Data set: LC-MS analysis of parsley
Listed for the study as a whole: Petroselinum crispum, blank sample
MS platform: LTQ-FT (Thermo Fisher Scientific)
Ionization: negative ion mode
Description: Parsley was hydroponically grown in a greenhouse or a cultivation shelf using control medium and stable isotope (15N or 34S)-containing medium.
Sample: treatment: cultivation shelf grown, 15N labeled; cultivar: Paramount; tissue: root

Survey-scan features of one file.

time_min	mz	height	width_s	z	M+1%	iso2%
39.53	665.1365	2.2e4	24	1	34	-
39.57	779.2769	2.1e4	29	1	36	-
39.57	467.1198	1.2e4	18	1	27	-
39.60	781.2411	6.5e4	18	1	30	9
39.60	513.1253	2.4e4	20	1	23	-
39.60	463.2187	1.5e4	17	1	21	-
39.60	601.2354	1.1e4	18	-	-	-
39.64	427.1822	1.5e4	15	-	-	-
39.64	299.0595	1.4e4	29	-	-	-
39.67	807.2548	2.6e4	15	1	42	-
39.67	447.1511	1.7e4	24	-	-	-
39.71	543.1644	2.3e4	21	1	30	35
39.71	641.2093	2.0e4	21	1	32	-
39.71	1011.3733	1.5e4	12	1	55	-
39.71	181.0717	1.3e4	63	-	-	-
39.71	1101.3327	1.2e4	13	-	-	-
39.71	443.1196	1.1e4	26	-	-	-
39.74	570.1831	4.2e4	21	1	24	10
39.74	561.1825	4.0e4	19	1	27	-
39.74	1089.3481	2.1e4	13	1	46	26
39.74	1027.3691	1.7e4	13	1	57	-
39.74	711.1912	1.7e4	19	1	26	-
39.74	879.2941	1.6e4	15	1	42	-
39.74	375.1451	1.5e4	21	1	18	-
39.74	1163.3132	1.3e4	13	1	60	-
39.78	1061.3901	5.2e4	13	1	54	23
39.78	644.1468	2.3e4	24	1	22	-
39.78	553.1779	1.9e4	28	-	-	-
39.78	525.2194	1.9e4	31	1	33	-
39.78	601.1414	1.7e4	17	1	30	-
39.78	979.3474	1.7e4	13	1	32	-
39.78	859.3250	1.5e4	13	1	49	-
39.78	571.1800	1.4e4	24	-	-	-
39.78	715.1733	1.3e4	17	1	30	-
39.78	851.2813	1.2e4	13	1	44	-
39.82	573.2190	5.3e4	15	1	25	-
39.82	893.2730	5.1e4	13	1	43	-
39.82	967.2383	2.0e4	13	-	-	-
39.85	499.1460	4.5e4	29	1	29	-
39.85	351.1296	1.9e4	22	-	-	-
39.85	1051.3335	1.5e4	9	-	-	-
39.89	559.1669	4.4e4	16	1	31	-
39.89	341.0878	3.6e4	23	1	14	-
39.89	1029.3623	1.2e4	16	1	64	-
39.93	587.1618	3.1e4	22	1	30	-
39.93	571.1670	1.8e4	27	1	22	-
39.97	591.1930	4.5e4	20	-	-	-
39.97	385.0777	2.5e4	27	1	21	-
39.97	567.2294	1.5e4	27	-	-	-
39.97	387.0934	1.3e4	23	-	-	-
40.00	543.1756	3.9e4	16	1	20	-
40.00	771.2352	3.5e4	16	1	42	-
40.00	683.2401	1.6e4	14	1	35	-
40.04	341.1242	1.2e4	13	-	-	-
40.08	389.1817	5.5e4	16	1	18	-
40.08	637.1810	3.8e4	25	1	29	-
40.08	907.2523	1.6e4	13	1	37	-
40.08	1025.3516	1.5e4	13	1	59	-
40.08	181.0716	1.3e4	41	-	-	-
40.08	461.1665	1.2e4	13	-	-	-
40.12	487.0917	4.2e4	27	1	23	-
40.12	457.1976	1.9e4	16	1	18	-
40.12	501.1617	1.7e4	20	1	27	-
40.12	1065.3107	1.6e4	18	1	44	17
40.12	389.1242	1.5e4	18	1	27	-
40.12	533.1876	1.5e4	18	1	21	-
40.12	979.3725	1.4e4	13	1	48	-
40.15	567.1720	4.4e4	18	1	24	-
40.15	523.2036	3.6e4	18	1	21	-
40.15	597.1824	2.9e4	22	1	33	-
40.15	1043.3419	2.5e4	13	1	70	14
40.15	481.1928	1.9e4	16	1	19	-
40.15	883.3238	1.4e4	11	1	52	-
40.15	651.2057	1.3e4	23	1	38	-
40.19	361.1504	6.4e4	16	1	15	-
40.23	545.1878	2.2e4	23	-	-	-
40.23	585.1823	1.4e4	18	1	31	-
40.27	801.2096	2.1e4	16	1	37	-
40.31	575.1407	6.2e4	16	1	28	4
40.31	697.2344	2.8e4	32	1	32	-
40.35	599.1616	5.4e4	16	1	27	4
40.35	583.1304	5.1e4	16	1	26	-
40.35	781.1465	4.3e4	16	1	35	6
40.35	553.1564	3.5e4	19	1	26	-
40.35	625.2133	1.2e4	27	1	35	-
40.38	267.0873	1.9e4	7	-	-	-
40.38	581.1876	1.5e4	21	1	29	-
40.43	575.1982	2.8e4	16	1	25	-
40.43	627.2502	1.7e4	19	1	36	-
40.43	533.1511	1.3e4	19	-	-	-
40.46	559.1668	6.7e4	21	1	26	4
40.46	503.0866	1.9e4	19	1	22	-
40.46	385.1139	1.7e4	23	1	17	-
40.46	521.0608	1.5e4	16	1	20	-
40.50	683.1827	2.1e4	21	1	34	-
40.50	581.1512	1.2e4	23	1	24	-
40.54	601.2351	1.6e4	16	1	33	15
40.54	629.2451	1.4e4	16	1	27	-
40.58	543.1720	1.9e4	21	1	37	-
40.58	513.0685	1.9e4	19	-	-	-
